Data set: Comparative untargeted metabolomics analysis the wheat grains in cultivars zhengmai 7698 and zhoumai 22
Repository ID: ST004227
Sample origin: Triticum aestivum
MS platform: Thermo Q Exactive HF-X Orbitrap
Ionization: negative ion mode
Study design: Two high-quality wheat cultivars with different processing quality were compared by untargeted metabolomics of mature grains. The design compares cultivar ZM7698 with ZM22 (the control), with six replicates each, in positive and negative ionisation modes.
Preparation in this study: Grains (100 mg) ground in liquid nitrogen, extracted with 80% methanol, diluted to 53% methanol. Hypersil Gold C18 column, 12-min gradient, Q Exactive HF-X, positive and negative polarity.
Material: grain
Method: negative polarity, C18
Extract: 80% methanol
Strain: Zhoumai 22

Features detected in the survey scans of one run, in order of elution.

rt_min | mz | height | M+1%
9.90 | 463.3429 | 1.3e6 | -
9.91 | 401.2908 | 7.2e6 | 24
9.91 | 514.8933 | 6.1e6 | -
9.92 | 285.2435 | 9.9e6 | 15
9.92 | 371.2203 | 9.6e6 | 24
9.92 | 509.2885 | 8.7e6 | -
9.92 | 792.8608 | 7.8e6 | -
9.92 | 165.0400 | 5.9e6 | -
9.92 | 582.8811 | 5.2e6 | 15
9.92 | 860.8479 | 4.9e6 | 18
9.92 | 650.8684 | 4.2e6 | -
9.92 | 718.8562 | 2.9e6 | 24
9.92 | 329.2698 | 2.3e6 | 23
9.92 | 546.2819 | 2.1e6 | 37
9.92 | 786.8435 | 1.6e6 | -
9.92 | 226.9657 | 1.6e6 | -
9.92 | 758.8669 | 1.6e6 | -
9.92 | 297.0470 | 1.6e6 | -
9.93 | 443.3168 | 6.0e6 | 34
9.93 | 132.9224 | 5.1e6 | -
9.93 | 149.0086 | 3.4e6 | -
9.93 | 313.0787 | 2.5e6 | -
9.93 | 928.8355 | 2.4e6 | -
9.93 | 578.8692 | 2.3e6 | -
9.93 | 442.8943 | 2.1e6 | -
9.93 | 362.9409 | 1.9e6 | -
9.93 | 646.8570 | 1.6e6 | -
9.93 | 996.8225 | 1.5e6 | -
9.94 | 494.9114 | 1.4e6 | -
9.95 | 309.2049 | 4.1e6 | 19
9.95 | 374.9068 | 2.3e6 | -
9.95 | 465.3406 | 2.1e6 | -
9.95 | 513.1670 | 1.5e6 | -
9.97 | 457.2962 | 5.9e6 | 33
9.97 | 409.3326 | 1.6e6 | -
9.97 | 710.6308 | 1.3e6 | -
9.98 | 755.1456 | 7.5e6 | 25
9.98 | 680.6201 | 5.7e6 | 60
9.98 | 823.1334 | 5.4e6 | 31
9.98 | 891.1206 | 2.7e6 | -
9.98 | 1057.3673 | 2.7e6 | 44
9.98 | 613.1532 | 2.2e6 | -
9.98 | 545.1663 | 2.1e6 | -
9.98 | 701.4847 | 1.9e6 | 50
9.98 | 959.1063 | 1.5e6 | -
9.99 | 921.3927 | 5.5e6 | 44
9.99 | 668.6203 | 5.0e6 | 42
9.99 | 989.3799 | 3.3e6 | 49
9.99 | 799.5593 | 2.7e6 | 35
9.99 | 664.6253 | 2.1e6 | 45
9.99 | 354.3013 | 6.8e6 | 23
9.99 | 419.3530 | 4.0e6 | 36
9.99 | 411.3482 | 3.8e6 | -
9.99 | 678.6044 | 3.1e6 | 57
9.99 | 477.1782 | 2.7e6 | 23
9.99 | 770.6151 | 2.3e6 | 60
10.00 | 325.2749 | 6.6e6 | 32
10.00 | 1321.8731 | 5.1e6 | 71
10.00 | 278.9910 | 4.6e6 | -
10.00 | 471.3115 | 4.5e6 | 30
10.00 | 425.2703 | 3.6e6 | 31
10.00 | 353.3058 | 2.0e6 | -
10.00 | 355.2857 | 1.7e6 | -
10.00 | 278.7770 | 1.7e6 | -
10.00 | 391.2471 | 1.6e6 | -
10.00 | 413.1980 | 1.5e6 | -
10.01 | 455.3168 | 9.7e6 | 35
10.01 | 409.1908 | 7.5e6 | 29
10.01 | 853.4052 | 7.2e6 | 50
10.01 | 429.3008 | 6.6e6 | 29
10.01 | 459.3121 | 5.3e6 | -
10.01 | 734.4773 | 4.1e6 | 42
10.01 | 643.4261 | 3.6e6 | 45
10.01 | 642.3957 | 3.0e6 | -
10.01 | 280.1503 | 2.7e6 | -
10.01 | 1007.7326 | 2.6e6 | 64
10.01 | 405.1789 | 2.6e6 | -
10.01 | 283.2281 | 2.3e6 | -
10.01 | 817.5146 | 2.3e6 | 37
10.01 | 643.3977 | 2.1e6 | -
10.01 | 529.3749 | 1.8e6 | -
10.01 | 1033.7920 | 1.7e6 | 46
10.01 | 364.2110 | 1.6e6 | -
10.01 | 1061.7935 | 1.4e6 | 76
10.01 | 609.5577 | 1.3e6 | -
10.01 | 461.2675 | 1.3e6 | -
10.02 | 1087.6396 | 6.3e6 | 66
10.02 | 1253.8861 | 5.6e6 | 82
10.02 | 337.1919 | 5.6e6 | 22
10.02 | 712.4930 | 4.9e6 | 51
10.02 | 1185.8994 | 4.5e6 | 75
10.02 | 535.5210 | 4.0e6 | 34
10.02 | 742.5402 | 3.4e6 | -
10.02 | 1155.6264 | 2.9e6 | 67
10.02 | 221.7241 | 2.6e6 | -
10.02 | 1389.8597 | 2.2e6 | 86
10.02 | 711.4137 | 2.0e6 | 54
10.02 | 669.3291 | 1.5e6 | 51
10.02 | 293.2124 | 1.4e6 | -
10.02 | 178.9624 | 1.4e6 | -
